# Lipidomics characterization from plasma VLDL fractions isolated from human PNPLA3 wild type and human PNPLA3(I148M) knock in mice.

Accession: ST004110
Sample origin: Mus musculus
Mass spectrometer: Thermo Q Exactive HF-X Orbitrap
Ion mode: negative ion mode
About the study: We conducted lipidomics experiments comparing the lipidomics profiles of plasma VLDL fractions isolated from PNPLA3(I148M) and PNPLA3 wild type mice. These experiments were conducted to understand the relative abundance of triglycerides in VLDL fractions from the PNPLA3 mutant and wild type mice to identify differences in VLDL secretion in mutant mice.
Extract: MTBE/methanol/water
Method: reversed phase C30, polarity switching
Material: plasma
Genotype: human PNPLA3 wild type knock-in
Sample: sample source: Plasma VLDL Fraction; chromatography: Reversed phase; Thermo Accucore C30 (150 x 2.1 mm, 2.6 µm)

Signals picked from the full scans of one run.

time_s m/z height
1350 248.898 7.7e5
1350 813.599 2.8e5
1350 248.949 2.4e5
1351 426.968 4.2e6
1351 249.045 9.0e5
1352 242.176 2.2e5
1356 230.986 2.9e5
1362 248.905 5.8e5
1364 427.972 4.3e5
1365 527.467 9.4e5
1365 611.562 4.2e5
1365 770.961 2.7e5
1365 584.533 2.7e5
1366 555.498 7.6e5
1366 248.941 3.7e5
1366 747.618 3.5e5
1366 500.439 2.8e5
1366 554.874 2.1e5
1367 280.940 1.9e6
1367 726.646 2.9e5
1368 248.962 2.0e7
1368 306.106 1.0e6
1368 371.119 7.2e5
1368 238.932 4.4e5
1368 481.463 4.0e5
1368 439.416 3.5e5
1368 649.652 2.6e5
1368 537.526 2.3e5
1368 425.401 2.2e5
1368 397.369 2.2e5
1369 357.103 2.5e7
1369 315.093 5.9e6
1369 243.110 4.3e6
1369 286.066 3.0e6
1369 279.087 3.0e6
1369 289.116 2.1e6
1369 343.087 2.0e6
1369 316.948 1.8e6
1369 229.094 1.7e6
1369 265.071 1.4e6
1369 383.080 1.1e6
1369 452.923 9.8e5
1369 263.985 6.6e5
1369 331.973 6.3e5
1369 353.955 6.2e5
1369 330.112 4.7e5
1369 299.098 4.5e5
1369 374.907 4.0e5
1369 343.124 3.8e5
1369 442.895 3.6e5
1369 701.585 3.3e5
1369 399.960 3.0e5
1369 346.998 3.0e5
1369 510.882 3.0e5
1369 509.495 3.0e5
1369 212.988 2.9e5
1369 1027.867 2.9e5
1369 237.076 2.6e5
1369 264.934 2.4e5
1369 355.087 2.4e5
1369 401.926 2.4e5
1369 428.101 2.3e5
1369 635.636 2.3e5
1369 421.943 2.3e5
1369 535.935 2.2e5
1369 385.939 2.2e5
1369 248.967 4.8e6
1369 306.919 5.3e5
1369 372.114 4.0e5
1369 467.448 3.3e5
1369 244.055 3.2e5
1369 272.051 3.1e5
1369 735.583 2.6e5
1369 378.919 2.3e5
1369 663.667 2.2e5
1369 495.479 2.2e5
1369 310.931 2.2e5
1370 312.043 1.8e6
1370 729.617 1.6e6
1370 588.898 3.9e5
1370 453.432 3.1e5
1370 333.938 2.3e5
1370 204.970 2.1e5
1371 745.612 2.4e6
1371 248.985 1.4e6
1371 275.100 1.1e6
1371 247.105 6.3e5
1371 725.643 5.5e5
1371 248.993 5.1e5
1371 709.647 2.2e5
1372 248.989 1.4e6
1372 248.902 9.9e5
1372 293.176 5.3e5
1372 743.596 2.3e5
1373 499.436 6.5e5
1373 583.530 5.0e5
1373 248.997 3.3e5
1373 667.624 2.5e5
1373 485.420 2.2e5
1374 249.008 2.7e5
1375 426.968 3.9e6
1375 543.027 2.5e5
1377 427.972 4.2e5
1379 249.003 3.2e5
1382 249.006 3.7e5
1384 248.945 2.9e5
1386 248.949 2.8e5
1386 262.075 2.6e5
1386 346.872 2.1e5
1388 348.870 2.2e5
1390 248.905 7.3e5
1393 249.005 3.8e5
1393 249.041 4.4e5
1401 248.902 8.8e5
1402 249.049 7.3e5
1403 248.942 3.8e5
1404 249.002 4.0e5
1405 248.898 7.1e5
1413 249.006 4.2e5
1413 248.945 3.6e5
1416 248.898 7.7e5
1416 513.452 2.4e5
1419 248.940 3.6e5
1420 248.968 2.8e6
1423 249.002 2.8e5
1428 797.604 2.4e5
1429 249.006 3.7e5
1435 249.042 7.8e5
1438 248.942 3.2e5
1438 249.002 2.8e5
1439 403.093 2.3e5
1445 249.006 3.7e5
1445 248.945 2.6e5
1453 248.941 3.9e5
1455 248.997 3.2e5
1464 248.993 3.9e5
1468 280.983 4.4e5
1468 248.942 3.6e5
1468 249.005 3.6e5
1468 294.982 2.4e5
1478 248.944 2.8e5
1481 248.993 4.8e5
1481 813.599 3.3e5
1485 248.905 6.8e5
1487 248.897 6.6e5
1489 248.940 3.8e5
1490 248.997 3.1e5
1499 248.901 9.5e5
1502 249.004 3.6e5
1503 248.945 3.2e5
1504 248.905 6.3e5
1507 248.968 2.5e6
1508 249.046 9.0e5
1509 306.919 2.2e5
1511 249.049 6.6e5
1513 248.942 3.2e5
1514 248.997 2.3e5
1516 229.044 8.8e6
1517 249.002 2.4e5
1519 251.092 5.3e5
1520 299.098 6.8e5
1520 367.135 5.1e5
1520 201.099 4.8e5
1520 231.110 4.3e5
1520 329.108 9.3e6
1520 261.121 3.1e6
1520 588.898 6.0e5
1520 656.886 3.1e5
1520 287.099 3.0e5
1520 299.148 2.7e5
1521 215.115 4.7e6
1521 316.948 2.6e6
1521 452.923 1.0e6
1521 427.156 7.8e5
1521 359.169 5.0e5
1521 386.130 3.8e5
1521 415.157 3.8e5
1521 375.164 3.5e5
1521 264.934 2.7e5
1521 371.901 2.6e5
1521 439.889 2.5e5
1521 347.169 2.2e5
1522 329.158 8.1e5
1522 343.174 7.5e5
1522 389.180 6.5e5
1522 313.163 4.9e5
1522 227.028 4.4e5
1522 378.919 3.6e5
1522 443.151 3.3e5
1522 371.169 2.4e5
1522 369.153 2.3e5
1522 446.906 2.3e5
1522 430.929 2.2e5
1523 457.167 7.5e5
1523 294.954 6.1e5
1523 310.931 5.2e5
1523 362.942 4.5e5
1523 299.919 3.2e5
1524 226.966 1.2e6
1524 242.944 9.5e5
1524 362.876 3.3e5
1525 254.991 5.0e5
1525 303.914 2.7e5
1526 249.045 5.2e5
1527 248.898 4.7e5
1527 471.943 3.2e5
1527 235.926 4.2e6
1527 352.854 3.8e5
1527 257.939 3.3e5
1527 233.931 2.8e5
1527 500.785 2.7e5
1527 348.859 2.2e5
1532 225.897 5.8e5
1532 249.041 2.5e5
1533 231.932 1.7e6
1533 248.985 4.8e5
1533 215.868 3.2e5
1533 248.906 2.2e5
1543 304.914 4.5e5
1544 248.985 2.8e5
1546 235.926 6.0e6
1546 225.897 1.4e6
1546 352.854 7.1e5
1546 215.868 6.8e5
1546 233.931 4.7e5
1546 207.931 4.6e5
1546 217.865 4.6e5
1546 227.894 4.3e5
1557 249.045 3.1e5
1558 225.897 2.1e5
1572 352.854 3.3e5
1572 225.897 2.9e5
1583 248.898 2.3e5
1585 248.967 6.5e5
1628 248.985 3.4e5
1628 249.043 2.3e5
1630 249.049 2.1e5
1631 248.967 6.5e5
1640 248.904 2.5e5
1645 248.967 8.4e5
1651 249.046 3.5e5
1655 248.985 4.5e5
1658 249.050 2.4e5
1671 248.904 3.5e5
1676 249.044 3.8e5
1685 248.993 2.5e5
1689 235.926 6.1e6
1689 231.932 1.5e6
1689 207.931 5.0e5
1689 233.931 3.9e5
1689 249.048 3.7e5
1689 303.914 3.7e5
1702 248.901 4.5e5
1704 248.905 2.6e5
1704 249.044 4.3e5
